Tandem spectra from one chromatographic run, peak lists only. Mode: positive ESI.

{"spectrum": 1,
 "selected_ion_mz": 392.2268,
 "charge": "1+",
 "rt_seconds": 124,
 "mz": [97.1169, 99.0698, 101.1162, 109.1397, 111.1147, 112.9956, 115.0635, 123.0558, 127.1239, 141.1028, 153.1479, 157.1132, 169.0694, 171.1929, 262.2560, 329.2155, 332.2633, 341.2270, 346.2987, 357.2479, 374.1039, 375.2312],
 "height": [13, 21, 10, 7, 12, 18, 9, 10, 8, 7, 7, 22, 9, 8, 10, 13, 12, 10, 7, 36, 55, 100]}

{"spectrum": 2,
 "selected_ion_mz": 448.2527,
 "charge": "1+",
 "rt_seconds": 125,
 "mz": [101.0513, 109.0570, 111.1128, 113.0554, 115.1343, 125.0330, 137.1718, 141.0798, 157.0762, 169.0842, 186.9943, 301.2470, 318.2084, 371.2130, 385.2369, 388.2963, 397.3334, 403.2841, 413.3037, 429.4170, 430.3958, 431.2606],
 "height": [7, 10, 9, 12, 16, 8, 8, 12, 15, 27, 10, 7, 38, 14, 10, 7, 7, 7, 28, 7, 36, 100]}

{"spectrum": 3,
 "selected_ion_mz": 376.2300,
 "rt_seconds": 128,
 "mz": [97.0940, 99.0609, 111.0915, 113.0944, 115.1516, 123.1582, 139.0222, 141.1791, 157.1086, 169.0769, 171.1528, 246.2894, 299.0917, 301.1963, 313.3206, 316.2410, 331.2904, 341.2133, 357.3279, 358.3804, 359.2127, 359.8275],
 "height": [10, 33, 6, 9, 6, 6, 4, 4, 53, 11, 4, 6, 7, 4, 7, 5, 5, 39, 4, 27, 100, 4]}

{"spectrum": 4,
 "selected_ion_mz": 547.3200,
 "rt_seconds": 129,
 "mz": [123.1055, 267.0107, 327.2780, 373.2243, 385.2020, 387.2309, 405.1089, 417.2418, 427.2650, 449.1754, 459.3773, 471.4065, 473.3103, 487.2706, 489.2688, 501.3461, 503.3690, 511.5039, 512.3170, 528.5773, 529.4545, 530.3361],
 "height": [9, 9, 8, 7, 7, 7, 9, 33, 24, 28, 8, 10, 8, 18, 31, 9, 15, 8, 21, 39, 100, 65]}

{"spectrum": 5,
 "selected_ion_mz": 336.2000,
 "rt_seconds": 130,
 "mz": [97.1101, 111.1323, 115.1251, 123.0923, 131.0720, 137.1305, 157.1807, 169.0282, 192.1425, 206.1461, 218.2666, 222.1184, 248.1967, 269.1830, 276.2975, 278.1086, 290.3574, 291.3096, 300.1792, 301.1811, 318.2246, 319.1669],
 "height": [12, 6, 14, 11, 6, 6, 7, 6, 7, 6, 6, 8, 6, 8, 10, 8, 5, 8, 8, 15, 100, 62]}

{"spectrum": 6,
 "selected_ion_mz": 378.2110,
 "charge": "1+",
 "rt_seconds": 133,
 "mz": [95.0997, 99.0675, 101.1087, 111.1483, 113.0891, 115.0654, 123.0673, 129.1549, 141.1221, 157.0902, 159.1212, 179.0769, 231.1466, 248.1249, 315.1107, 318.2548, 332.2599, 343.2440, 359.3524, 360.2390, 361.1326, 369.3990],
 "height": [13, 57, 31, 21, 26, 44, 23, 9, 34, 40, 10, 11, 12, 37, 10, 12, 9, 21, 12, 79, 100, 16]}

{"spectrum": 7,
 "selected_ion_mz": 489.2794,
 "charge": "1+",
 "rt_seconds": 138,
 "mz": [123.0471, 255.1342, 283.1547, 359.2947, 385.3228, 401.3407, 412.3500, 415.2713, 425.3123, 429.2477, 431.3045, 443.2930, 444.2610, 445.2774, 453.1897, 454.2037, 457.1808, 470.3569, 471.3063, 472.2631, 480.8319, 489.2821],
 "height": [5, 4, 8, 5, 4, 8, 6, 5, 7, 9, 7, 8, 7, 5, 8, 9, 6, 10, 68, 36, 61, 100]}

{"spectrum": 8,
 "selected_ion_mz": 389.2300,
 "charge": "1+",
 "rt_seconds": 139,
 "mz": [123.1412, 165.1840, 177.0668, 255.2342, 259.2175, 269.1315, 275.1259, 279.0742, 285.2798, 317.2428, 329.1816, 331.0933, 343.0697, 344.2950, 345.2975, 347.2885, 353.2552, 354.2088, 357.2558, 361.2099, 371.2151, 372.2029],
 "height": [3, 2, 2, 2, 2, 3, 2, 2, 2, 2, 7, 10, 6, 4, 5, 3, 6, 4, 8, 10, 42, 100]}

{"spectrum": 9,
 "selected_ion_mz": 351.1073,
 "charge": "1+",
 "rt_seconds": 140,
 "mz": [123.1606, 147.1429, 158.1004, 173.2226, 191.2094, 192.9734, 219.1919, 221.1796, 224.2518, 263.2674, 268.9501, 273.1165, 288.2692, 289.2829, 291.2354, 293.0439, 305.2993, 309.2088, 315.2740, 319.1361, 323.2483, 333.3102],
 "height": [11, 9, 8, 7, 7, 6, 7, 7, 8, 7, 6, 8, 5, 8, 17, 28, 22, 6, 33, 13, 14, 100]}

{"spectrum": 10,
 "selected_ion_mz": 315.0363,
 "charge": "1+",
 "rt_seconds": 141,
 "mz": [185.1313, 187.1726, 219.0055, 227.2607, 255.1787, 269.1871, 279.2134, 283.0103, 287.2535, 296.2718, 297.1315, 298.1109, 300.1697],
 "height": [2, 4, 6, 2, 6, 11, 3, 100, 30, 3, 66, 3, 4]}

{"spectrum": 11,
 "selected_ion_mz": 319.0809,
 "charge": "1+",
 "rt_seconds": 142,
 "mz": [99.1036, 109.1019, 121.1064, 127.1543, 147.0914, 149.1422, 153.1765, 157.2044, 158.2032, 165.1931, 205.1378, 231.2125, 241.1903, 244.2085, 261.1022, 273.2056, 274.3369, 275.2275, 287.1835, 300.2938, 301.1818, 302.2049],
 "height": [10, 6, 5, 5, 8, 8, 4, 8, 9, 8, 5, 5, 6, 4, 4, 14, 9, 7, 9, 7, 100, 78]}

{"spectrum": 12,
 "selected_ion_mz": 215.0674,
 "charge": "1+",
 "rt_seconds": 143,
 "mz": [71.0544, 83.0952, 89.1043, 97.0704, 101.1262, 119.0955, 137.0984, 165.0323, 183.1682, 185.1404, 197.1110],
 "height": [7, 19, 1, 11, 23, 100, 3, 10, 3, 2, 5]}

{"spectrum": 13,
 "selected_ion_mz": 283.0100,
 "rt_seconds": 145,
 "mz": [89.0843, 123.1065, 133.0559, 137.1141, 139.0482, 167.1557, 169.1856, 177.1352, 185.1516, 195.1346, 221.1628, 222.0387, 223.1314, 225.1874, 229.1100, 237.1623, 239.2287, 241.0781, 247.2720, 255.1974, 264.2480, 265.1953],
 "height": [53, 6, 92, 3, 3, 3, 4, 100, 2, 22, 14, 3, 8, 5, 4, 12, 14, 12, 7, 5, 4, 58]}

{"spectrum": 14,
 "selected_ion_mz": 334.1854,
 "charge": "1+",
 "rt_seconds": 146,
 "mz": [97.0725, 99.1064, 101.0195, 111.0749, 113.1263, 115.0800, 123.1505, 131.0589, 139.1701, 149.1080, 157.1475, 167.0864, 169.1382, 171.0773, 204.2180, 289.2430, 290.2119, 299.1763, 302.1765, 316.2072, 317.1873, 332.2734],
 "height": [28, 19, 38, 14, 20, 21, 11, 8, 8, 18, 26, 9, 22, 26, 12, 10, 7, 10, 17, 51, 100, 7]}

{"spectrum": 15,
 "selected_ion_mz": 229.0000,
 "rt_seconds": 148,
 "mz": [83.0844, 99.0249, 117.0187, 129.0649, 135.1561, 147.0460, 165.0658, 169.1657, 193.1740, 199.0001, 210.2472, 211.0802],
 "height": [3, 2, 13, 1, 1, 34, 100, 1, 1, 8, 1, 7]}

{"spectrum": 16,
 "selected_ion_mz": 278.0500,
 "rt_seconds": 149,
 "mz": [101.1152, 150.1079, 151.0782, 163.2082, 169.0941, 171.1382, 176.2211, 178.1906, 200.1447, 218.1107, 219.2468, 220.1069, 231.2017, 242.9830, 245.0173, 246.0882, 249.1551, 250.2436, 259.2561, 260.2472, 261.0664, 261.9842],
 "height": [2, 2, 3, 2, 2, 2, 3, 2, 7, 6, 3, 4, 2, 7, 4, 14, 2, 7, 8, 41, 100, 3]}

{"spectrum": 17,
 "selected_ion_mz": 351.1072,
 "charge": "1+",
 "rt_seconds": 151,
 "mz": [97.0689, 100.9525, 102.8884, 123.0401, 123.0802, 137.0476, 145.0421, 300.0104, 316.3407, 326.1276],
 "height": [96, 78, 81, 90, 100, 77, 81, 84, 95, 78]}

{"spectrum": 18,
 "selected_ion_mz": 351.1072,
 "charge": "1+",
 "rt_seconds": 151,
 "mz": [123.1025, 125.1465, 137.0742, 178.9960, 191.1830, 197.0983, 221.1477, 223.1161, 231.1815, 237.1018, 247.2360, 249.2135, 251.2870, 289.2996, 291.2502, 293.2448, 305.2336, 306.8919, 315.3655, 319.0873, 332.4077, 333.2871],
 "height": [24, 6, 10, 7, 6, 7, 10, 7, 10, 13, 7, 9, 6, 9, 23, 35, 13, 10, 8, 11, 7, 100]}

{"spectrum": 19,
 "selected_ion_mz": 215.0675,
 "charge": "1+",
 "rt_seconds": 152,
 "mz": [71.0834, 83.0738, 97.0335, 101.0560, 119.0426, 137.0536, 165.0603, 183.0341, 185.0302, 197.2114],
 "height": [7, 20, 11, 24, 100, 3, 9, 3, 2, 4]}

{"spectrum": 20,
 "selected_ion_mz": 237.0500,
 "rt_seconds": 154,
 "mz": [104.1259, 113.1105, 119.0251, 123.0386, 125.0758, 135.1027, 141.1420, 149.1594, 151.1574, 159.1624, 161.1507, 173.1606, 177.1227, 179.1731, 181.1106, 191.1798, 195.2006, 201.1911, 205.0284, 209.1323, 218.2635, 219.1597],
 "height": [7, 4, 10, 15, 2, 4, 3, 4, 2, 2, 4, 3, 20, 19, 5, 11, 9, 9, 41, 6, 8, 100]}

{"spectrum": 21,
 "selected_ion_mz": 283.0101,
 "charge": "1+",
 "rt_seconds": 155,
 "mz": [89.0876, 111.1022, 123.1602, 133.0860, 137.1774, 169.1893, 177.1981, 185.1121, 187.1891, 195.2039, 209.1474, 211.0710, 221.2195, 223.1820, 225.1994, 237.1530, 239.1429, 241.2666, 247.1808, 251.1519, 255.0959, 265.2602],
 "height": [60, 4, 9, 100, 4, 4, 88, 3, 3, 33, 7, 3, 13, 12, 9, 7, 16, 4, 8, 3, 4, 39]}

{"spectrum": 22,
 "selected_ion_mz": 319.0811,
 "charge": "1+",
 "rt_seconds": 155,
 "mz": [99.0434, 141.9920, 144.0523, 189.2022, 205.0848, 259.1150, 290.2107],
 "height": [43, 35, 29, 30, 52, 100, 32]}

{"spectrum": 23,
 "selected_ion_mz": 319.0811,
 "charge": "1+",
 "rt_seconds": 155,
 "mz": [99.1142, 109.1157, 125.0193, 145.0587, 157.1703, 158.1381, 165.1994, 195.1096, 203.1225, 205.1295, 211.0475, 219.1634, 231.1895, 237.1980, 242.0917, 245.1996, 247.2627, 259.1976, 261.2678, 287.0179, 301.1300, 302.2183],
 "height": [6, 9, 6, 5, 10, 8, 7, 8, 5, 13, 6, 6, 7, 11, 8, 5, 6, 32, 14, 7, 100, 36]}

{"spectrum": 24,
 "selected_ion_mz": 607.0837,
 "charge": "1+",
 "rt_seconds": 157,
 "mz": [123.0414, 128.9536, 137.0575, 163.0742, 181.0828, 209.0784, 211.0932, 223.0928, 249.2890, 265.1382, 283.0113, 291.1167, 293.1345, 315.0363, 319.0762, 347.9311, 351.1732, 379.1692, 402.7372, 451.9736, 496.7753, 522.1041],
 "height": [8, 5, 5, 3, 4, 4, 3, 3, 3, 3, 6, 3, 3, 100, 3, 3, 3, 3, 3, 3, 3, 3]}

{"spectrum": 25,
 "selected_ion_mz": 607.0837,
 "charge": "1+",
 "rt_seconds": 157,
 "mz": [307.1612, 309.2299, 315.0440, 349.1834, 363.1600, 379.3076, 419.0895, 435.2460, 443.1250, 477.2430, 493.2990, 507.3582, 519.3647, 525.2420, 546.4163, 547.3079, 549.4185, 563.2294, 575.3105, 589.2502, 590.3036],
 "height": [1, 2, 100, 1, 2, 1, 1, 1, 1, 3, 2, 1, 2, 3, 1, 4, 2, 1, 1, 4, 2]}

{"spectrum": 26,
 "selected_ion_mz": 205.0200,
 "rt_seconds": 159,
 "mz": [103.0763, 119.1377, 120.1506, 123.1346, 135.1510, 142.0806, 143.0681, 145.1454, 147.0115, 161.1415, 163.1738, 173.2097, 187.1568, 188.1163],
 "height": [1, 3, 2, 2, 2, 2, 3, 10, 25, 17, 13, 3, 41, 100]}

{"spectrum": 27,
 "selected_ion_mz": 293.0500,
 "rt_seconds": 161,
 "mz": [123.0736, 128.9403, 137.1372, 163.0955, 177.2084, 179.2224, 191.1299, 193.0725, 197.0712, 205.1916, 211.1340, 215.0435, 229.0622, 233.1320, 235.1483, 243.0367, 249.2377, 251.2868, 260.2476, 261.0267, 275.0519, 276.2217],
 "height": [2, 25, 2, 2, 3, 2, 2, 3, 47, 7, 5, 100, 4, 10, 7, 17, 2, 3, 7, 98, 78, 2]}

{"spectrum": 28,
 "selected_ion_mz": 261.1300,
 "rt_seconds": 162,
 "mz": [103.0010, 105.0320, 147.0118, 161.1771, 165.0423, 173.1528, 179.0852, 183.0383, 201.2134, 203.1641, 215.2071, 219.1629, 228.9893, 243.1151, 244.1838],
 "height": [1, 1, 2, 2, 5, 2, 2, 100, 2, 2, 2, 1, 98, 11, 1]}

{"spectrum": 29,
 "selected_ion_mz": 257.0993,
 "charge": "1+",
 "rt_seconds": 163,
 "mz": [111.1130, 139.1001, 140.0740, 159.0704, 161.0231, 169.1394, 175.0167, 183.1198, 187.1150, 189.1570, 193.1509, 196.2397, 197.1885, 199.2063, 211.0914, 212.0479, 213.1578, 215.1625, 225.2431, 229.2417, 239.2155, 240.1171],
 "height": [5, 4, 5, 50, 5, 12, 70, 7, 5, 5, 8, 10, 17, 6, 26, 6, 10, 6, 13, 7, 100, 13]}

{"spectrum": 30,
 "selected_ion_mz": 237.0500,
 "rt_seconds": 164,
 "mz": [109.1023, 113.0963, 119.0898, 123.0488, 125.1637, 137.1403, 149.1507, 151.0156, 163.1608, 167.2055, 173.2060, 177.1036, 179.1849, 181.1071, 191.2309, 193.1238, 195.1072, 201.1654, 205.0087, 209.1642, 218.1762, 219.1652],
 "height": [5, 4, 5, 13, 3, 6, 6, 3, 4, 3, 3, 14, 19, 3, 16, 5, 9, 7, 19, 4, 3, 100]}

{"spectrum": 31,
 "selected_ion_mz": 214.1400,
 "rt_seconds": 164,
 "mz": [112.9437, 124.0902, 128.0496, 139.1016, 140.1694, 149.1621, 150.0581, 154.0585, 157.1203, 158.0997, 170.0277, 171.2127, 172.2164, 179.1918, 182.0635, 184.2351, 185.1470, 186.2247, 196.1641, 197.1570],
 "height": [4, 12, 6, 6, 14, 4, 21, 7, 9, 5, 21, 80, 10, 3, 18, 5, 12, 19, 100, 26]}

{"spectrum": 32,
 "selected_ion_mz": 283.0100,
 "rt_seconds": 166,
 "mz": [133.0858, 195.0995, 209.0781, 255.1127, 283.0105],
 "height": [1, 1, 2, 1, 100]}

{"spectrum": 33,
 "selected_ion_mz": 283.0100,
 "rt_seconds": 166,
 "mz": [89.0833, 123.1002, 133.1033, 139.0410, 153.1556, 169.1478, 177.1232, 179.1148, 181.1603, 195.0355, 209.1295, 223.1064, 225.2144, 237.1927, 239.1479, 241.2200, 247.2033, 251.2570, 255.2433, 264.3238, 265.1615, 266.1574],
 "height": [28, 23, 33, 8, 8, 11, 44, 13, 7, 35, 41, 28, 18, 23, 9, 9, 12, 11, 13, 8, 100, 6]}

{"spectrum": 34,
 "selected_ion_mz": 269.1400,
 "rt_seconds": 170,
 "mz": [111.1307, 123.1101, 137.1217, 139.1520, 155.0913, 167.1541, 169.1481, 179.1063, 181.1031, 186.9828, 191.1408, 195.1392, 197.0852, 209.1934, 211.0755, 223.2132, 225.2582, 227.1856, 237.2011, 241.2479, 251.1452, 252.1448],
 "height": [3, 23, 6, 4, 6, 4, 11, 3, 36, 100, 6, 5, 4, 19, 9, 13, 3, 5, 5, 3, 60, 9]}

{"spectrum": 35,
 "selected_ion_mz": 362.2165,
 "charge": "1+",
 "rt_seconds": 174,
 "mz": [97.0666, 99.0474, 101.0752, 111.0668, 113.1137, 115.1442, 123.0955, 139.0754, 141.1513, 157.1143, 171.0841, 181.2303, 265.0920, 285.2500, 299.2162, 302.1557, 303.1788, 317.2173, 327.1601, 343.1235, 344.2246, 345.1538],
 "height": [11, 19, 11, 8, 15, 6, 7, 5, 7, 12, 4, 6, 5, 4, 6, 12, 5, 5, 10, 4, 24, 100]}

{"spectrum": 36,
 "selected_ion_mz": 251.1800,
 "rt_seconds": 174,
 "mz": [58.9775, 109.1116, 115.1554, 117.0976, 121.0765, 123.1176, 125.1435, 135.0870, 153.0462, 163.1272, 173.1858, 175.1330, 187.1799, 191.1662, 193.1484, 195.1729, 205.1101, 207.1969, 209.1345, 215.1810, 223.1356, 233.1564],
 "height": [33, 3, 4, 100, 3, 16, 3, 10, 2, 7, 3, 81, 3, 10, 27, 4, 8, 2, 23, 8, 2, 81]}

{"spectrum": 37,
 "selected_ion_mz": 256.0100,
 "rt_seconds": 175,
 "mz": [123.0804, 137.0271, 153.0605, 154.1629, 192.2336, 193.0801, 195.2285, 196.1827, 197.0475, 209.1779, 210.1798, 213.2067, 214.1778, 219.2738, 220.2069, 221.1372, 224.2404, 227.1923, 228.1943, 237.1208, 238.1489, 239.0951],
 "height": [3, 6, 2, 2, 2, 2, 9, 15, 3, 2, 8, 3, 3, 5, 7, 2, 4, 3, 2, 15, 36, 100]}

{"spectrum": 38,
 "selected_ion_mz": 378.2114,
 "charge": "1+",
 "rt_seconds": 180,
 "mz": [95.1336, 97.0341, 99.0361, 101.1324, 109.1451, 112.9908, 115.0725, 123.0617, 131.1267, 141.1045, 142.1366, 155.0795, 157.0640, 159.0731, 248.0766, 290.3526, 318.2497, 320.2976, 332.2246, 343.2697, 360.1207, 361.1509],
 "height": [26, 42, 72, 19, 15, 67, 43, 30, 14, 26, 16, 12, 49, 15, 30, 14, 22, 14, 12, 17, 100, 96]}

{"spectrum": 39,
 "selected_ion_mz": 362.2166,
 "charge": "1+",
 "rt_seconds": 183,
 "mz": [95.1265, 99.0864, 101.0430, 111.0140, 113.0455, 115.1398, 123.1086, 141.1121, 157.0826, 181.0881, 215.1779, 227.1969, 228.2555, 232.2271, 295.3526, 299.1604, 302.1942, 316.3697, 327.1674, 344.2137, 345.1873, 362.2198],
 "height": [4, 15, 7, 5, 12, 6, 8, 4, 14, 5, 4, 5, 4, 6, 5, 5, 6, 5, 10, 31, 100, 51]}

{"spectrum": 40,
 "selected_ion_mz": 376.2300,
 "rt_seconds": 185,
 "mz": [97.0976, 99.0354, 109.1312, 111.1484, 113.1211, 115.0996, 123.0735, 125.0814, 137.1056, 141.0587, 157.0466, 169.0944, 171.1664, 299.2012, 301.2188, 313.2360, 316.3188, 331.3280, 341.1322, 358.3798, 359.1509, 376.2245],
 "height": [10, 29, 4, 6, 10, 6, 6, 6, 4, 4, 39, 7, 4, 6, 4, 6, 3, 5, 38, 25, 100, 20]}

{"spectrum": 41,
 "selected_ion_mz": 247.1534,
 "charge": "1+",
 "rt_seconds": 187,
 "mz": [113.1261, 124.1233, 131.0928, 135.1506, 137.1592, 147.0929, 149.1684, 159.0693, 161.1287, 173.1472, 175.1256, 177.1944, 185.1625, 187.1709, 189.1229, 191.2152, 203.2459, 205.1793, 211.1954, 219.1639, 229.1552, 230.0946],
 "height": [33, 4, 24, 9, 8, 5, 4, 11, 4, 10, 8, 8, 6, 11, 36, 10, 11, 25, 8, 23, 100, 8]}

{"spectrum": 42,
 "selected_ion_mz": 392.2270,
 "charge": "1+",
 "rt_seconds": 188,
 "mz": [97.0964, 99.0412, 101.0894, 113.0844, 115.0555, 123.0604, 127.0609, 141.0382, 149.0927, 157.0317, 169.1790, 171.1436, 203.0750, 204.1638, 329.3155, 332.2269, 336.9863, 356.3768, 357.1940, 373.3674, 374.3154, 375.2085],
 "height": [21, 27, 10, 34, 20, 10, 10, 10, 9, 31, 10, 9, 13, 14, 12, 8, 36, 9, 44, 13, 77, 100]}

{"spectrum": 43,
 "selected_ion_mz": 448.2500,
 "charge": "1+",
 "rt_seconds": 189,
 "mz": [97.1273, 99.0952, 101.1411, 109.0587, 111.1096, 113.0532, 115.1175, 123.0671, 125.0663, 141.0245, 155.1206, 157.1772, 169.1140, 204.1910, 318.2869, 371.2689, 381.3133, 403.2962, 413.2197, 429.4141, 430.3462, 431.2420],
 "height": [13, 12, 9, 7, 8, 11, 15, 11, 7, 12, 7, 13, 21, 6, 31, 13, 9, 6, 27, 9, 30, 100]}

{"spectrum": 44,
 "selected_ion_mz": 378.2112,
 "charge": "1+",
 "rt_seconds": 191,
 "mz": [97.0541, 99.0899, 109.1259, 113.1079, 115.1419, 123.0885, 137.0633, 141.0199, 142.0709, 157.0608, 159.1109, 171.0678, 231.1060, 248.1211, 257.1238, 290.3075, 301.3271, 318.3723, 342.3459, 343.2560, 360.2567, 361.2390],
 "height": [54, 61, 20, 65, 59, 28, 13, 20, 23, 75, 23, 9, 14, 53, 13, 10, 9, 12, 12, 40, 71, 100]}

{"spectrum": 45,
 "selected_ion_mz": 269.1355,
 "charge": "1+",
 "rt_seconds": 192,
 "mz": [123.0877, 125.1685, 127.1527, 137.1799, 149.1864, 153.1536, 165.1622, 167.1499, 169.1854, 171.1233, 181.1038, 191.1776, 195.1992, 197.1122, 205.1951, 209.1266, 211.2022, 223.2226, 227.1497, 233.2719, 237.2719, 251.1879],
 "height": [16, 3, 6, 4, 3, 3, 5, 3, 8, 5, 9, 9, 5, 4, 4, 18, 10, 16, 3, 20, 10, 100]}

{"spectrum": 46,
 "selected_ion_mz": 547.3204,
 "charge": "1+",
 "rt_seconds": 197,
 "mz": [311.2367, 343.2227, 357.2689, 377.3641, 401.3282, 415.2722, 416.4260, 417.3336, 447.3752, 449.1812, 459.3360, 487.2029, 489.4070, 503.3855, 511.1767, 512.2864, 515.2862, 528.7230, 529.3932, 530.3262, 538.6756, 547.3190],
 "height": [5, 6, 7, 5, 5, 5, 5, 24, 7, 8, 7, 18, 15, 8, 5, 15, 9, 18, 68, 39, 8, 100]}

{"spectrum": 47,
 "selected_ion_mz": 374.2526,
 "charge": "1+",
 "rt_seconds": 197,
 "mz": [113.0594, 146.1173, 302.2319, 374.2528],
 "height": [34, 72, 1, 100]}

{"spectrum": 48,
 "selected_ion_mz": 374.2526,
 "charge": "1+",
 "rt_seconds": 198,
 "mz": [86.1167, 113.0463, 146.0934, 302.3164, 339.2407, 356.3581, 357.2807],
 "height": [60, 25, 100, 4, 4, 3, 18]}

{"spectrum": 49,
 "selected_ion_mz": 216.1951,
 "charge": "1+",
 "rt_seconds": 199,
 "mz": [76.0883, 86.0723, 87.0865, 100.0872, 120.1336, 128.0522, 140.0214, 157.1902, 158.1300, 159.1869, 170.1954, 173.2147, 174.2116, 175.0693, 180.1593, 184.1865, 187.2336, 188.1848, 198.2123, 199.1999, 213.1867],
 "height": [1, 2, 20, 100, 1, 2, 2, 3, 2, 2, 5, 2, 2, 2, 2, 2, 5, 6, 76, 63, 1]}

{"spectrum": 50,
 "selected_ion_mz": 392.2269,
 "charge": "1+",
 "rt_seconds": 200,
 "mz": [97.0700, 100.9459, 111.0533, 113.1194, 115.0868, 123.0998, 124.9856, 127.0376, 141.1584, 149.0601, 157.0661, 169.0937, 171.1450, 227.1883, 262.2057, 329.1856, 332.2861, 341.2270, 357.2863, 373.3099, 374.3665, 375.1902],
 "height": [19, 8, 9, 29, 13, 12, 14, 12, 8, 10, 27, 11, 10, 8, 8, 16, 7, 12, 45, 20, 97, 100]}

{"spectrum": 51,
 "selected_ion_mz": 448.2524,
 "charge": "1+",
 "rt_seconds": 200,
 "mz": [97.1070, 99.0585, 101.0337, 109.1205, 113.1341, 115.1102, 123.1499, 125.1261, 141.1431, 157.0851, 169.0714, 187.0888, 204.1990, 318.1909, 371.2277, 381.2785, 385.3383, 403.3517, 413.2405, 429.2914, 430.3314, 431.2491],
 "height": [12, 15, 8, 10, 12, 15, 15, 11, 10, 15, 27, 7, 12, 31, 11, 7, 10, 8, 30, 9, 27, 100]}

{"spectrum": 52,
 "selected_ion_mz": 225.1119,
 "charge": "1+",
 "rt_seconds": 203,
 "mz": [81.0866, 97.0913, 99.1116, 107.1424, 111.1418, 121.1124, 123.1174, 125.1185, 135.0748, 137.0996, 149.1667, 153.0685, 161.1258, 165.1332, 167.1135, 179.2259, 181.1518, 183.0754, 189.1243, 193.1877, 197.1133, 207.1447],
 "height": [76, 14, 25, 8, 11, 5, 9, 10, 6, 8, 5, 85, 7, 20, 10, 27, 5, 12, 12, 5, 11, 100]}

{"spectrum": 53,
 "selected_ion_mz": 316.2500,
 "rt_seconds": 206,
 "mz": [85.0722, 155.1703, 239.2083, 257.2013, 281.1719, 298.2550, 299.1885],
 "height": [20, 9, 1, 100, 1, 1, 7]}

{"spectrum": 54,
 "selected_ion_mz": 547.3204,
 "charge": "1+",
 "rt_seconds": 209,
 "mz": [227.1451, 228.1952, 285.2986, 373.2250, 417.2464, 418.2703, 427.1443, 443.2878, 449.0900, 459.2372, 471.4087, 485.4218, 487.4107, 489.3262, 501.4576, 503.3873, 511.3790, 512.3126, 515.3262, 528.6965, 529.4272, 530.3356],
 "height": [10, 6, 6, 7, 48, 10, 6, 6, 12, 12, 8, 6, 17, 18, 7, 12, 8, 16, 12, 36, 100, 78]}

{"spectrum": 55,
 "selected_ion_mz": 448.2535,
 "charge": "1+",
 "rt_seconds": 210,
 "mz": [97.1325, 99.0247, 109.0456, 111.0629, 113.0875, 115.0844, 123.0990, 137.0527, 141.0584, 157.1005, 169.1626, 187.1567, 318.2498, 371.2651, 381.2018, 385.1414, 403.2185, 413.0903, 429.4164, 430.3924, 431.2175, 448.2489],
 "height": [14, 18, 10, 8, 18, 15, 17, 8, 13, 14, 26, 9, 34, 10, 9, 10, 8, 40, 10, 50, 100, 31]}

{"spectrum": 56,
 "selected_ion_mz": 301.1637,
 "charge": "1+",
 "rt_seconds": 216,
 "mz": [113.1358, 123.1101, 161.2000, 171.1801, 176.9474, 185.0971, 191.1805, 201.1550, 203.2471, 211.1458, 213.2702, 215.1707, 227.2142, 229.1627, 240.2458, 241.0923, 243.2691, 255.2529, 259.1322, 273.3040, 283.1634, 284.1746],
 "height": [9, 6, 5, 6, 5, 5, 11, 8, 6, 5, 16, 13, 11, 5, 25, 20, 8, 36, 12, 12, 100, 40]}

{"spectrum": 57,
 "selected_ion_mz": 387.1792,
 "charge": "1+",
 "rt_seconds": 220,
 "mz": [105.0936, 109.0641, 119.0174, 127.0149, 137.0221, 145.0344, 203.0560, 215.1540, 233.1249, 245.1172, 255.1993, 263.0887, 265.1111, 271.1791, 281.1392, 327.3045, 331.2410, 341.3422, 345.2698, 351.2484, 369.3224, 370.2960],
 "height": [100, 3, 8, 17, 3, 5, 2, 1, 4, 3, 3, 14, 10, 1, 44, 2, 6, 3, 1, 2, 11, 4]}

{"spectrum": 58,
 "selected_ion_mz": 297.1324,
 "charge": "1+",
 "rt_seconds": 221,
 "mz": [123.1243, 153.1030, 169.1004, 171.1862, 183.2241, 191.0957, 193.0934, 209.0896, 219.2258, 223.1591, 233.1733, 235.2151, 237.0993, 239.1440, 243.2511, 251.1307, 255.2174, 261.1858, 269.2093, 279.2092, 280.2150, 297.1285],
 "height": [5, 2, 3, 2, 3, 2, 2, 11, 2, 3, 7, 2, 5, 4, 3, 16, 5, 12, 2, 100, 5, 12]}

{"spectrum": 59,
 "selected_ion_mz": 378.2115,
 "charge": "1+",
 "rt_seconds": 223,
 "mz": [95.1165, 97.0717, 99.0479, 101.0722, 111.1396, 113.1008, 115.1546, 123.0858, 137.0867, 139.0277, 141.1183, 153.0122, 155.1267, 157.0121, 165.1161, 248.1428, 311.1330, 315.3073, 318.1317, 343.2083, 360.1657, 361.1924],
 "height": [12, 45, 60, 35, 28, 41, 67, 54, 19, 13, 40, 12, 16, 52, 15, 68, 13, 12, 16, 18, 69, 100]}

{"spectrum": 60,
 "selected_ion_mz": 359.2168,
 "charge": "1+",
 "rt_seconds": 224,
 "mz": [123.0690, 147.1713, 155.2018, 179.1325, 191.1185, 197.1790, 227.1321, 255.1468, 259.3190, 271.2202, 282.2242, 287.1260, 299.2816, 301.2099, 313.1239, 314.3143, 315.2187, 317.2191, 323.3554, 327.3620, 341.2234, 342.2722],
 "height": [7, 8, 7, 7, 8, 12, 9, 12, 7, 23, 8, 7, 13, 10, 17, 8, 7, 6, 18, 7, 100, 46]}

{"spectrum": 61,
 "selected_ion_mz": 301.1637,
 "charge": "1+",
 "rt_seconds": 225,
 "mz": [113.1057, 115.0861, 119.1299, 123.1228, 165.2123, 181.0997, 183.0958, 208.1734, 209.0398, 213.0633, 223.1748, 229.1115, 243.2753, 245.0142, 250.7244, 255.2066, 257.1264, 259.3164, 269.2110, 273.2169, 283.1871, 284.3056],
 "height": [21, 13, 6, 6, 16, 10, 12, 7, 9, 10, 10, 15, 27, 7, 6, 41, 9, 12, 12, 11, 100, 35]}

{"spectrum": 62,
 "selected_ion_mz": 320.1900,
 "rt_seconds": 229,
 "mz": [97.0972, 101.1083, 109.1300, 113.0679, 114.1344, 115.0572, 127.1094, 157.1436, 158.9641, 171.1527, 181.2097, 185.1796, 201.1697, 233.1607, 243.2682, 260.2425, 274.3141, 275.2074, 277.2901, 285.1687, 302.3784, 303.1993],
 "height": [5, 5, 3, 12, 4, 8, 4, 7, 9, 3, 3, 2, 3, 3, 3, 3, 2, 3, 2, 9, 34, 100]}

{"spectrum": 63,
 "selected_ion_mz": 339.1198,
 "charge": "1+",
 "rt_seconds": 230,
 "mz": [123.0467, 137.0585, 179.1612, 193.2133, 195.1346, 207.2172, 209.1158, 211.1891, 225.1170, 235.1682, 237.1158, 239.1347, 251.2553, 265.1530, 267.1394, 277.2131, 279.1369, 281.1357, 293.2740, 297.2448, 303.2253, 321.3331],
 "height": [6, 4, 4, 6, 5, 4, 14, 4, 5, 4, 4, 4, 15, 4, 4, 5, 23, 8, 16, 5, 12, 100]}

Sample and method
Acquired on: LTQ Velos ETD
Preparation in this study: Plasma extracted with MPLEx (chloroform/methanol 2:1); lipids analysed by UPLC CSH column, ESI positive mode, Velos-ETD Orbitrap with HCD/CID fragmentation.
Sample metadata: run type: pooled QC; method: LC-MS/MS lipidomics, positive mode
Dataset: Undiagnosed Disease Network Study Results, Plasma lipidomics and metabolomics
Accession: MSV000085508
